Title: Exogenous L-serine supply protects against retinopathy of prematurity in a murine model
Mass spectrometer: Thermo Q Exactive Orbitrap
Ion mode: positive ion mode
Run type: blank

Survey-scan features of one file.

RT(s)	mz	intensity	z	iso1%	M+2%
485	92.111	1.4e4	-	-	-
485	122.057	1.4e4	-	-	-
485	122.106	1.3e4	-	-	-
485	87.100	6.8e3	-	-	-
488	137.069	7.9e3	-	-	-
490	230.049	2.0e4	-	-	-
490	323.001	1.9e4	-	-	-
490	148.096	1.4e4	-	-	-
490	328.159	8.2e3	-	-	-
490	473.319	7.9e3	-	-	-
490	274.931	7.0e3	-	-	-
492	304.247	7.1e3	-	-	-
492	240.004	6.8e3	-	-	-
492	400.886	6.6e3	-	-	-
492	388.341	6.2e3	-	-	-
492	84.434	6.1e3	-	-	-
493	187.107	6.0e3	-	-	-
495	105.954	5.0e4	-	-	-
495	218.138	7.2e3	-	-	-
495	347.144	7.1e3	-	-	-
495	123.080	6.3e3	-	-	-
496	267.108	1.8e4	-	-	-
496	332.952	1.1e4	-	-	-
496	213.159	6.5e3	-	-	-
496	165.059	6.0e3	-	-	-
497	326.843	7.0e3	-	-	-
497	200.183	6.7e3	-	-	-
499	89.071	5.7e4	-	-	-
499	137.082	5.3e4	-	-	-
499	126.066	5.0e4	-	-	-
499	85.076	4.9e4	-	-	-
499	141.138	4.5e4	-	-	-
499	89.035	4.3e4	-	-	-
499	103.087	4.1e4	-	-	-
499	100.051	3.7e4	-	-	-
499	156.076	3.1e4	-	-	-
499	154.097	3.1e4	-	-	-
499	146.092	3.1e4	-	-	-
499	99.067	3.0e4	-	-	-
499	131.081	3.0e4	-	-	-
499	136.087	3.0e4	-	-	-
499	145.097	2.8e4	-	-	-
499	123.066	2.6e4	-	-	-
499	170.092	2.5e4	-	-	-
499	87.092	2.4e4	-	-	-
499	213.126	2.3e4	-	-	-
499	132.077	2.1e4	-	-	-
499	129.066	2.0e4	-	-	-
499	149.082	1.9e4	-	-	-
499	158.165	1.8e4	-	-	-
499	193.108	1.6e4	-	-	-
499	115.050	1.6e4	-	-	-
499	138.102	1.5e4	-	-	-
499	143.081	1.3e4	-	-	-
499	72.045	1.2e4	-	-	-
499	128.045	1.2e4	-	-	-
499	182.165	1.1e4	-	-	-
499	184.180	1.1e4	-	-	-
499	195.087	1.1e4	-	-	-
499	372.149	1.1e4	-	-	-
499	155.081	1.0e4	-	-	-
499	144.138	1.0e4	-	-	-
499	134.071	9.0e3	-	-	-
499	135.066	8.6e3	-	-	-
499	131.118	8.3e3	-	-	-
499	139.061	8.1e3	-	-	-
499	139.086	8.1e3	-	-	-
499	160.108	8.1e3	-	-	-
499	76.076	8.0e3	-	-	-
499	114.112	7.3e3	-	-	-
499	107.061	7.0e3	-	-	-
499	78.338	7.0e3	-	-	-
500	144.102	6.9e3	-	-	-
500	212.896	6.3e3	-	-	-
501	118.065	4.5e4	-	-	-
501	144.081	1.8e4	-	-	-
501	152.107	6.9e3	-	-	-
501	116.002	6.2e3	-	-	-
501	167.037	6.2e3	-	-	-
503	73.085	6.1e3	-	-	-
504	146.060	3.4e4	-	-	-
504	159.091	1.8e4	-	-	-
504	249.060	9.6e3	-	-	-
504	145.049	9.1e3	-	-	-
504	170.060	7.5e3	-	-	-
504	130.065	6.8e3	-	-	-
504	318.938	6.0e3	-	-	-
506	130.050	4.0e4	-	-	-
506	84.045	3.8e4	-	-	-
506	145.013	3.8e4	-	-	-
506	227.078	2.5e4	-	-	-
506	243.052	2.4e4	-	-	-
506	132.081	1.3e4	-	-	-
506	265.034	8.2e3	-	-	-
506	145.133	7.6e3	-	-	-
506	164.995	6.9e3	-	-	-
506	721.644	6.8e3	-	-	-
506	258.946	6.6e3	-	-	-
507	206.100	2.6e4	-	-	-
507	84.434	7.5e3	-	-	-
